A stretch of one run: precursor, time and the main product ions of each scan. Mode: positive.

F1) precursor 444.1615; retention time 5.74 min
403.140:75 398.281:36 398.129:38 381.120:47 380.118:100 362.103:75 259.135:43 241.120:59 203.104:41 131.973:42

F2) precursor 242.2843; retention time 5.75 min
242.282:100 226.188:14 223.131:7 207.076:13 183.064:16

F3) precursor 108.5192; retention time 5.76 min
106.985:75 98.017:53 87.004:100 82.996:34

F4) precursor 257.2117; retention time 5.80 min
257.214:100 253.034:24 219.187:12 214.808:6 214.012:24 204.980:17 197.194:15 172.038:7 165.175:12 97.099:16

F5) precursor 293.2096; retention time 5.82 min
293.206:100 275.262:15 275.225:24 275.194:14 259.216:22 248.038:15 225.086:18 211.959:14 209.943:18 133.973:16

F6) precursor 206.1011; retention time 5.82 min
195.079:47 188.127:35 188.067:7 187.997:100 170.115:63 164.989:29 129.968:35 121.067:33 96.937:19

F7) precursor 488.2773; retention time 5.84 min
477.249:21 359.200:36 301.178:21 283.152:46 253.139:55 209.103:21 207.098:100 184.125:23 178.097:31 177.086:86

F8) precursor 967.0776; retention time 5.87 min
923.015:20 922.024:100 921.926:9 819.647:7 548.522:8 477.277:10 415.288:7 368.210:11 293.215:7 256.824:9

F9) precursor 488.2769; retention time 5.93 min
477.248:15 360.210:16 359.202:27 315.184:16 285.170:21 284.152:21 283.152:100 253.141:40 207.097:76 177.088:73

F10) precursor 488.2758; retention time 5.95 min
477.250:24 426.146:24 359.200:23 315.182:60 284.158:36 283.150:50 253.143:55 213.003:26 207.096:100 177.087:53

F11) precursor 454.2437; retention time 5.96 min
454.244:100 419.778:15 382.299:17 287.048:13 286.050:42 251.014:22 234.906:14 214.942:22 202.883:13 187.018:15

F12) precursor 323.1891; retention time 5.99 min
321.249:52 307.209:33 263.820:21 172.040:23 154.999:53 138.010:16 137.027:22 136.992:100 117.959:33 100.121:21

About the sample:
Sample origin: Homo sapiens
Mass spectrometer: maXis
Extract: methanol-water (4:1)
Material: saliva
Method: C18 reverse phase, ESI positive, maXis
Dentition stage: Mixed
Clinical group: severe dental caries
Title: Children Saliva
